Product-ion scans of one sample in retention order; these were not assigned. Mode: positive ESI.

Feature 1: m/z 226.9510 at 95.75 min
msms = [(90.9765, 100), (95.0841, 4), (97.1001, 10), (129.0532, 8), (151.0083, 6), (153.0661, 8), (166.9610, 5), (167.0178, 13)]

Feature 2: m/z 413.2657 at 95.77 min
msms = [(64.9758, 9), (76.0757, 12), (90.9766, 21), (189.0161, 10), (190.0201, 14), (192.1357, 9), (209.0777, 16), (209.8676, 3), (265.1484, 3), (271.9125, 14), (277.7995, 7), (279.8145, 26), (280.1573, 5), (301.1389, 48), (307.8122, 16), (311.3160, 4), (318.2229, 9), (322.8124, 2), (337.8268, 3), (339.8047, 15), (345.8090, 8), (353.1536, 3), (353.8183, 14), (368.1400, 2), (395.2372, 3), (413.2683, 100)]

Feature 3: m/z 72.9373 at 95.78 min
msms = [(41.0387, 28), (43.0181, 8), (45.0343, 100), (45.0527, 23), (55.9348, 44), (65.4333, 6), (72.9366, 73)]

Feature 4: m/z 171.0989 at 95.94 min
msms = [(52.9466, 30), (67.9362, 6), (67.9514, 23), (68.9345, 16), (71.9272, 18), (83.9469, 45), (93.9655, 6), (96.9365, 67), (97.9359, 100), (109.0998, 10), (111.0894, 22), (125.1129, 7), (127.0516, 16), (131.0699, 27)]

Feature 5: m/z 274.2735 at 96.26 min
msms = [(57.0684, 8), (64.9769, 2), (70.0723, 1), (71.0845, 8), (88.0743, 16), (106.0850, 9), (107.0861, 4), (140.8716, 1), (165.8685, 2), (167.9235, 6), (168.8635, 3), (169.8672, 11), (170.8599, 2), (194.8858, 1), (198.9277, 2), (207.0015, 2), (211.9091, 3), (226.2528, 5), (230.1024, 3), (256.2650, 10), (274.2714, 100)]

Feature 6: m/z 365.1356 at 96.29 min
msms = [(46.0639, 5), (64.9773, 6), (68.9934, 8), (74.0987, 12), (88.9774, 12), (89.0069, 1), (90.9745, 5), (95.0863, 12), (126.0528, 14), (141.0189, 4), (190.0426, 12), (196.8381, 1), (245.2251, 3), (256.8951, 4), (294.0953, 16), (294.1632, 1), (307.2693, 5), (318.7960, 12), (319.7847, 2), (320.7931, 2), (332.9455, 1), (333.1914, 7), (333.2248, 4), (365.1323, 100)]

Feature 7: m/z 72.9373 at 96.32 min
msms = [(42.0344, 28), (43.0185, 13), (44.0504, 100), (45.0350, 54), (45.0533, 12), (55.9346, 50), (70.0646, 4), (72.9370, 66)]

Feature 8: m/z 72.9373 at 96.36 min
msms = [(42.0338, 65), (43.0168, 4), (43.0365, 11), (44.0497, 100), (45.0336, 57), (45.0527, 23), (55.9337, 44), (56.0493, 5), (70.0641, 10), (72.9368, 55)]

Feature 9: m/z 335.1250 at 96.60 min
msms = [(59.0490, 13), (90.9768, 24), (98.9751, 8), (131.9713, 6), (151.1451, 5), (163.1097, 21), (228.9787, 8), (259.9526, 2), (273.9120, 5), (289.9093, 35), (289.9877, 2), (303.2206, 6), (335.1241, 100)]

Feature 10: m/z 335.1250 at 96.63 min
msms = [(46.0635, 18), (100.9655, 18), (135.1154, 1), (223.1208, 6), (247.2016, 21), (258.9880, 3), (275.1641, 3), (289.9604, 5), (293.2172, 13), (303.2263, 15), (305.0268, 7), (335.1224, 100)]

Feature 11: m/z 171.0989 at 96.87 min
msms = [(54.9451, 61), (67.0530, 96), (68.9351, 58), (68.9587, 4), (70.9424, 39), (73.0291, 56), (86.9440, 59), (96.9365, 100), (98.9353, 87), (98.9658, 5), (127.0508, 9), (131.0588, 75), (139.8839, 25)]

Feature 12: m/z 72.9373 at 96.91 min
msms = [(42.0337, 28), (43.0410, 13), (44.0129, 8), (44.0499, 100), (44.3043, 12), (45.0341, 66), (46.0644, 4), (55.0530, 19), (55.9339, 71), (70.0605, 5), (72.9363, 61)]

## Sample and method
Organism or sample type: Homo sapiens
Acquired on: 6545 Q-TOF LC/MS
Title: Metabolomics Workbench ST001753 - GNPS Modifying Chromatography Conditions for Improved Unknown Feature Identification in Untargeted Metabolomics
